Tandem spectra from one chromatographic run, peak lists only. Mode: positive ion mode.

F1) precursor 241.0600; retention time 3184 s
128.063 16
143.087 100
147.022 83
159.082 18
161.098 30
171.094 18
213.070 46
223.054 72

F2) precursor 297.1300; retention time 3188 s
147.000 2
223.002 14
240.185 2
241.031 100
261.204 3
279.201 10
280.265 2

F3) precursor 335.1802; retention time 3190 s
205.184 4
206.116 3
214.237 8
216.178 10
223.158 20
224.034 17
232.259 3
243.224 6
244.251 54
272.274 59
277.204 4
278.192 13
279.157 43
280.140 100
282.164 8
283.191 5
306.169 4
318.350 3

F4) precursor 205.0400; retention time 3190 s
141.072 3
142.079 4
158.074 1
159.082 1
169.078 2
187.033 11
205.044 100

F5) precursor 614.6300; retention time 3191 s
263.216 9
334.205 10
335.297 11
356.188 8
357.150 19
359.049 16
458.708 7
469.529 13
542.502 10
548.458 8
553.385 9
557.212 14
558.384 100
578.555 8
579.536 7
596.556 48
597.438 84
606.066 15

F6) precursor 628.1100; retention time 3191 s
108.041 100
127.078 84
190.983 93
233.164 76
337.287 94
398.691 92
582.337 88

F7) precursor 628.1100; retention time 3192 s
283.265 29
341.285 100
342.388 8
421.268 13
437.022 9
438.249 10
439.340 8
514.883 10
516.425 13
570.398 7
571.328 55
572.410 25
582.010 13
598.179 8
600.961 11
609.610 19
610.618 48
611.585 12

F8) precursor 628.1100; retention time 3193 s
269.245 10
283.292 28
341.311 100
342.176 31
343.356 8
355.361 8
436.861 7
457.472 8
507.590 8
514.402 12
544.526 7
568.496 9
570.381 9
571.438 74
572.416 25
609.589 31
610.773 26
611.661 39

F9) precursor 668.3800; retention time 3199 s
251.241 1
271.207 2
272.213 2
273.213 1
279.117 3
335.182 3
336.185 4
337.188 4
340.334 1
397.044 2
455.130 2
509.185 3
510.195 9
511.197 15
566.258 5
567.260 15
622.320 10
623.324 100

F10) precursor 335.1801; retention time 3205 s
159.153 2
193.057 3
197.155 1
199.227 2
205.026 6
213.205 8
215.141 7
223.051 23
231.185 3
243.180 47
243.911 1
269.252 2
271.251 42
277.244 9
279.142 100
281.215 8
283.185 2
305.202 2

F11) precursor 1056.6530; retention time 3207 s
436.223 16
509.347 37
565.556 23
620.451 15
621.339 92
622.317 37
719.283 100
752.677 16
759.288 15
770.128 31
785.925 14
834.351 24
893.690 22
992.114 16
996.882 20
1021.928 20
1038.669 57
1039.729 25

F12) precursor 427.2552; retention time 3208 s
194.998 3
197.014 6
198.993 2
210.993 6
213.009 7
214.988 3
229.004 17
263.061 4
265.077 15
277.077 1
279.057 4
279.093 10
281.072 13
295.088 6
297.067 6
347.156 5
363.151 2
427.256 100

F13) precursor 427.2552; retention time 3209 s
164.971 7
178.974 63
181.087 2
193.068 2
194.964 10
247.053 88
261.061 96
263.028 13
265.137 3
277.065 6
279.077 5
329.122 100
343.220 4
345.152 7
347.162 7
409.375 4
410.343 2
411.282 4

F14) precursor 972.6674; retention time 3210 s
352.357 15
565.393 8
621.497 100
626.574 9
674.577 8
675.801 47
697.515 8
701.837 21
704.185 11
713.446 8
714.523 10
725.467 8
760.211 14
813.115 9
915.688 11
936.622 8
954.930 35
955.705 12

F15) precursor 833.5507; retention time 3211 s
183.981 2
219.142 3
542.314 2
552.493 2
562.576 1
592.211 9
598.359 5
647.772 2
648.431 2
687.887 1
704.493 6
714.520 1
760.415 36
770.450 10
788.585 2
798.561 3
815.199 3
816.514 100

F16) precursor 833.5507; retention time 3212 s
184.111 2
219.173 3
355.049 2
356.201 2
552.450 5
570.431 2
592.312 13
598.249 4
648.350 6
704.460 14
760.435 42
770.545 14
788.593 3
814.430 2
815.825 21
816.599 100
817.397 2
833.549 4

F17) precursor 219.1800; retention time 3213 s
55.070 9
97.029 19
107.072 13
121.132 16
140.999 89
147.051 12
149.125 66
151.137 17
159.059 12
164.991 18
177.193 12
177.913 8
185.005 8
191.237 23
201.227 24
201.928 10
203.169 100

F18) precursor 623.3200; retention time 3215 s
272.262 5
279.177 5
280.151 6
321.070 5
335.296 5
352.265 7
377.147 12
378.164 12
417.227 10
433.248 68
434.225 100
435.229 23
454.211 8
509.319 6
510.277 24
511.259 18
566.362 29
567.335 51

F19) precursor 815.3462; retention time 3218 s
116.969 29
184.075 13
195.038 100
219.175 1

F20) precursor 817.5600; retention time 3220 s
195.059 2
219.149 11
538.417 2
574.813 1
576.281 94
576.928 4
630.704 2
632.285 100
633.312 2
688.308 22
744.492 2

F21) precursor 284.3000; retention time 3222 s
88.105 7
111.140 8
137.160 3
143.093 2
156.132 3
158.170 4
164.146 3
177.188 3
185.223 4
186.196 3
192.166 2
199.198 3
227.242 2
229.079 3
247.228 4
248.214 25
266.301 30
267.251 100

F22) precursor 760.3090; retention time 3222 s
104.072 1
118.087 1
184.075 27
314.309 88
508.025 3
760.310 100

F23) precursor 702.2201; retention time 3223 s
297.214 15
339.378 31
355.153 27
364.323 93
371.095 80
390.329 74
429.196 74
445.139 100
445.834 16
463.154 15
496.248 22
639.638 38
646.401 49
666.112 21
667.236 100
670.636 17
684.660 79
685.597 27

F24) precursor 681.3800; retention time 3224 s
265.308 2
369.332 6
409.364 2
566.315 3
583.414 3
596.488 3
616.359 5
621.372 23
622.356 100
622.964 8
625.336 9
628.322 3
646.407 7
652.674 2
662.696 2
663.710 8
664.661 5
673.201 2

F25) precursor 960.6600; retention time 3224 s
188.949 3
200.812 4
217.216 4
257.205 3
314.308 100
315.312 11
396.942 4
420.822 4
474.697 4
503.706 3
518.033 3
781.363 4
782.168 3
782.219 3
865.492 3

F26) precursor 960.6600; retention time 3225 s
284.341 8
309.366 5
314.358 16
605.662 5
621.407 100
622.419 18
623.320 22
661.816 8
663.800 5
676.079 6
689.831 6
701.382 6
708.126 5
784.883 7
873.729 4
904.439 6
943.038 9
943.769 5

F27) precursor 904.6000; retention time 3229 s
552.572 13
553.464 43
575.409 21
579.614 11
591.553 24
603.659 56
604.729 15
605.677 65
621.335 23
633.783 16
757.321 13
770.520 11
771.621 100
789.413 11
859.038 31
859.682 66
869.631 12
887.713 86

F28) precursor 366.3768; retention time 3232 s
102.108 100
149.128 5
170.139 8
184.159 9
198.173 23
212.211 22
226.164 20
240.233 19
247.246 28
254.238 13
265.247 15
268.265 12
282.321 18
296.310 23
310.383 18
331.379 8
347.414 4
349.358 18

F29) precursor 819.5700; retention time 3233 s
107.050 2
163.113 26
164.117 13
165.120 2
184.075 5
203.145 1
219.177 100
220.180 69
221.183 15
471.239 1

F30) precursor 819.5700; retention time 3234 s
219.150 9
220.160 6
221.251 2
494.212 3
522.260 2
550.157 2
576.381 21
577.388 74
578.365 83
632.399 16
633.430 65
634.389 100
635.360 4
688.696 3
689.535 10
690.480 23
800.881 1
801.715 2

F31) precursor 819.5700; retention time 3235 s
219.152 10
220.135 7
221.166 2
494.370 2
522.406 2
550.180 1
576.335 19
577.389 71
578.338 80
631.887 3
632.649 19
633.443 62
634.398 100
635.417 2
688.527 3
689.578 13
690.474 26
801.652 3

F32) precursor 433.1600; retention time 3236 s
215.098 4
223.030 4
244.961 7
279.103 12
293.105 1
307.179 2
321.036 18
377.118 100
377.987 1
415.324 4
416.393 2

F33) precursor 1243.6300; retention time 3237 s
455.150 14
492.396 7
622.251 100
623.561 45
759.463 10
827.382 5
839.437 11
932.601 16
1033.901 18
1037.571 5
1166.964 10
1207.964 6
1211.885 32
1225.864 60

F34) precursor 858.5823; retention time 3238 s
369.200 2
601.606 2
620.042 8
648.222 2
732.231 2
745.465 3
746.403 4
760.346 2
774.209 2
799.589 3
800.877 7
801.557 51
802.548 100
803.244 4
823.687 3
840.774 5
841.856 4
845.411 3

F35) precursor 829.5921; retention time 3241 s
92.100 1
109.054 1
171.095 2
184.013 2
184.075 2
189.188 2
219.176 100
243.941 1
334.671 1
392.184 5
396.223 1
467.928 2
584.164 1
610.352 10
611.358 6
633.222 2
715.145 2

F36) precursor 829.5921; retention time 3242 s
203.197 7
219.124 100
392.235 8
560.465 4
572.682 3
573.612 4
610.342 21
611.471 19
612.592 4
616.421 3
658.748 4
773.589 11
774.617 3
797.616 3
801.615 12
810.719 3
811.818 20
812.763 16

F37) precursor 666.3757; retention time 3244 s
213.166 1
215.145 2
223.054 3
271.208 7
279.117 8
335.180 11
433.159 5
453.127 7
509.190 40
565.253 17
621.317 100

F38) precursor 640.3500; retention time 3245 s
331.223 1
387.306 2
388.282 3
433.192 7
434.170 11
582.607 1
583.436 3
584.401 13
605.512 1
622.345 8
623.380 100
640.346 2

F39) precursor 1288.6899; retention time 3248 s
643.573 7
667.416 28
668.482 20
683.408 100
684.314 62
685.430 11
978.140 5
1020.537 6
1058.203 7
1073.661 6
1155.877 5
1184.550 8
1197.725 5
1215.736 9
1229.007 6
1261.813 8
1271.087 13
1271.889 14

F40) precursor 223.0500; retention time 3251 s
109.085 2
135.007 2
138.092 2
141.161 9
143.128 10
147.138 3
157.118 6
159.153 35
161.044 2
167.014 1
177.191 12
181.159 5
183.065 2
187.121 2
195.087 6
205.142 100
207.114 9
209.097 2

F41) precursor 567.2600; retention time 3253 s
159.082 7
215.145 15
223.055 7
273.217 6
282.282 24
283.285 26
299.307 6
300.312 7
310.313 13
311.317 21
328.342 5
377.094 6
378.099 17
379.100 16
455.134 5
494.390 5
511.197 19
567.260 100

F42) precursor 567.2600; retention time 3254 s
272.214 4
273.198 5
280.082 3
281.326 10
282.345 9
299.370 3
300.364 3
310.362 13
311.362 4
335.164 6
336.203 7
337.220 9
454.261 3
455.290 6
509.346 3
510.315 25
511.260 100
549.626 7

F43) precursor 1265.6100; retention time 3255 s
643.343 57
644.391 100
645.384 47
646.317 3
1209.627 1

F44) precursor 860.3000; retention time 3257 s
314.311 100
561.597 5
575.868 8
589.749 7
608.057 41
620.176 7
650.255 6
734.209 4
801.712 4
802.723 3
803.610 10
804.643 4
814.584 3
825.548 5
841.982 11
842.718 9
843.821 14

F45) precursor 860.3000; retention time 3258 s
314.307 100
315.362 18
561.710 5
563.531 9
575.769 7
589.569 6
608.093 38
609.208 4
620.141 8
664.209 6
678.148 4
720.306 5
803.443 6
804.379 4
814.985 4
841.734 9
842.667 13
843.710 10

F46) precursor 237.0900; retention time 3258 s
116.969 100
116.990 1
134.980 16
152.991 4
159.017 2
195.038 95

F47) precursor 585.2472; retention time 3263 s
193.220 1
211.179 22
283.297 1
340.008 16
566.600 4
568.190 100
568.859 3

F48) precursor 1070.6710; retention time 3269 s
449.455 24
450.378 17
485.449 15
677.941 22
737.740 15
800.012 28
818.545 18
852.702 25
862.963 14
958.632 20
976.727 18
985.190 18
1014.653 100
1021.757 17
1026.045 19
1034.523 19
1052.697 60
1070.670 82

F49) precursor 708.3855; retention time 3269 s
184.075 72
185.078 23
227.203 63
239.276 6
255.240 5
335.178 8
353.193 7
409.880 5
433.157 7
485.401 6
495.270 41
509.189 34
551.334 72
565.252 8
565.305 7
607.396 58
621.316 100
663.457 11

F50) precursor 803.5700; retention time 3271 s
94.066 5
94.119 4
107.073 4
114.070 4
183.955 4
219.176 100
219.853 4
220.180 73
221.184 14
238.232 5
261.311 5
278.056 6
293.840 5
413.114 5
509.172 15
511.405 5
687.786 5
765.690 5

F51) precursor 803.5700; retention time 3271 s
182.190 2
203.120 7
204.089 5
219.094 100
220.102 76
221.086 18
503.923 3
560.586 5
561.606 2
562.352 3
617.424 2
618.457 3
728.524 2
729.451 5
730.429 16
768.591 2
785.243 10
786.506 53

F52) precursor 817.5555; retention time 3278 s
116.969 6
130.861 4
163.113 45
184.075 12
187.168 4
195.037 10
219.176 100
286.180 3
360.729 3
364.190 5
421.809 3
470.231 6
509.172 6
511.384 3
525.984 4
641.889 4
763.797 3
801.255 5

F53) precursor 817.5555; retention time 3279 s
219.145 3
526.390 2
576.341 8
632.347 14
687.536 5
688.484 100
689.368 1
744.397 53
745.295 2
799.949 4
800.673 6

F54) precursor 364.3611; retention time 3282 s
100.119 100
198.159 2
207.230 2
210.126 3
224.234 2
238.300 3
240.257 3
249.255 3
254.270 3
265.235 5
266.319 4
268.229 2
280.302 3
296.237 2
308.267 4
329.302 17
346.202 20
347.335 42

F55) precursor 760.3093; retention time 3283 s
104.072 1
118.088 1
184.075 17
314.309 89
508.025 3
760.310 100

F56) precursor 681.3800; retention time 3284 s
179.111 4
189.858 4
198.025 3
199.983 4
237.769 4
273.846 4
293.883 4
350.198 4
365.296 4
415.888 4
423.330 100
509.170 9
573.138 4
584.245 5
603.368 4
616.441 5
617.252 4
622.320 15

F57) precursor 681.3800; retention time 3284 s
194.939 2
423.346 79
433.126 2
487.126 2
583.331 3
586.337 3
616.222 2
621.450 19
622.368 100
623.175 5
625.343 7
628.159 3
635.381 2
639.277 3
646.373 3
651.092 2
652.492 4
663.623 11

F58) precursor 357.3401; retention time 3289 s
109.076 2
151.139 2
177.126 3
215.160 2
219.271 2
231.288 3
245.233 9
257.266 3
259.172 5
269.096 12
273.085 3
285.272 27
287.320 5
296.070 2
301.128 6
302.160 5
316.369 2
339.410 100

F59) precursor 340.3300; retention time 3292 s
83.103 7
95.109 8
97.112 16
109.119 7
111.128 9
123.105 10
137.131 8
249.278 13
250.246 8
265.259 12
266.331 7
267.269 92
268.251 55
284.337 11
285.280 100
286.268 39
304.340 7
322.340 13

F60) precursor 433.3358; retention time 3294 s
98.985 6
147.118 17
149.025 100
161.134 4
161.801 3
167.035 4
189.163 4
245.000 37
279.120 4
321.031 17
377.095 38
420.478 3

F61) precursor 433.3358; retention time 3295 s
85.114 71
99.111 36
127.110 99
141.115 99
149.059 14
215.131 3
223.101 7
245.088 10
275.107 95
279.245 14
289.118 100
293.145 79
307.230 48
321.036 17
322.946 4
377.140 98
378.150 6
416.404 5

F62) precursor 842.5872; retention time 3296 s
231.217 29
360.223 35
503.506 26
547.379 24
624.575 100
625.526 30
637.636 29
657.696 52
680.371 57
770.884 24
783.611 28
786.603 71
787.684 89
807.481 53
809.838 26
824.035 72
824.814 96
825.741 62

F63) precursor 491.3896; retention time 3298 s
253.258 4
263.300 2
281.302 3
295.352 2
347.372 3
365.409 3
403.129 3
417.438 3
434.524 3
435.468 6
436.206 6
437.296 5
446.389 3
447.365 3
455.370 8
462.486 3
473.439 100
474.464 11

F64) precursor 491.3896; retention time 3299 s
253.302 4
285.134 2
333.292 4
391.397 3
401.368 4
403.202 4
407.478 3
417.423 2
419.425 10
431.404 3
435.329 4
436.187 7
445.469 3
446.432 7
455.541 8
472.491 2
473.501 100
474.487 11

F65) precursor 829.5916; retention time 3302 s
203.068 11
219.151 100
220.046 5
309.301 3
392.266 3
611.427 20
645.739 3
731.298 3
766.813 3
773.481 23
774.403 3
783.980 4
784.626 6
794.799 4
801.640 7
811.598 14
812.650 7
813.469 4

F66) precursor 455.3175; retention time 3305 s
171.108 3
223.080 4
225.148 5
281.048 2
315.236 36
323.294 8
329.176 31
383.331 9
395.446 4
398.174 9
399.126 47
437.390 100
438.302 5

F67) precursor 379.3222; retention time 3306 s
111.151 6
137.129 5
151.152 5
165.200 5
193.241 5
207.252 3
225.183 4
249.280 5
251.279 3
265.323 3
291.326 4
294.337 4
311.218 39
323.302 7
343.330 24
344.380 3
361.381 100
362.421 15

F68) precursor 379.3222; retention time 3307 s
95.090 5
111.124 6
151.121 5
193.147 5
211.211 4
249.226 5
263.299 5
277.314 7
282.322 6
295.330 4
311.174 42
319.293 5
322.209 4
323.288 9
343.409 18
360.749 4
361.435 100
362.359 20

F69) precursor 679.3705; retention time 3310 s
193.095 37
213.256 25
260.126 16
295.262 81
323.386 100
325.346 27
360.257 23
433.879 18
538.604 23
597.251 18
623.687 23
625.581 13
629.192 20
635.641 22
659.320 48
660.696 25
661.555 30
662.454 46

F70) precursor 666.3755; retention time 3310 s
213.165 1
215.145 3
223.054 4
271.208 7
279.117 8
335.180 11
433.159 5
453.127 7
509.190 39
565.254 15
621.316 100

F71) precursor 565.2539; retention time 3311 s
215.252 4
223.068 1
241.248 3
243.264 1
271.228 10
279.152 5
281.309 11
282.280 2
299.320 3
309.369 12
310.300 2
327.395 5
335.202 16
377.213 1
453.169 7
509.280 100
547.593 3

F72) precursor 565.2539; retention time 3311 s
215.139 3
241.181 3
243.170 1
271.228 9
279.111 5
281.313 12
282.264 2
299.295 4
309.369 12
310.358 3
327.376 5
335.181 17
453.235 8
509.241 100
509.944 3
547.612 5

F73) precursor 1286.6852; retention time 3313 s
352.953 39
678.495 20
683.438 33
729.384 38
870.488 28
875.989 11
890.410 14
907.833 36
922.124 21
946.533 26
1008.383 25
1030.978 30
1064.804 27
1176.567 26
1212.749 51
1268.501 100

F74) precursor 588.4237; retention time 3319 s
131.053 23
132.865 21
152.008 52
217.227 23
219.174 47
236.068 23
249.115 36
261.799 23
370.179 100
387.293 30
388.157 28
431.232 43
487.298 32
566.269 26
572.901 24

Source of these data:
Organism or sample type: Mus musculus
Mass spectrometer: LTQ Orbitrap Velos
Preparation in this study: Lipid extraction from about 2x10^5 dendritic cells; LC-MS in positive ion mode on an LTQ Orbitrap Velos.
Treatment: untreated
Material: dendritic cells
Method: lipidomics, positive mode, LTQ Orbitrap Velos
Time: 0 h
Study: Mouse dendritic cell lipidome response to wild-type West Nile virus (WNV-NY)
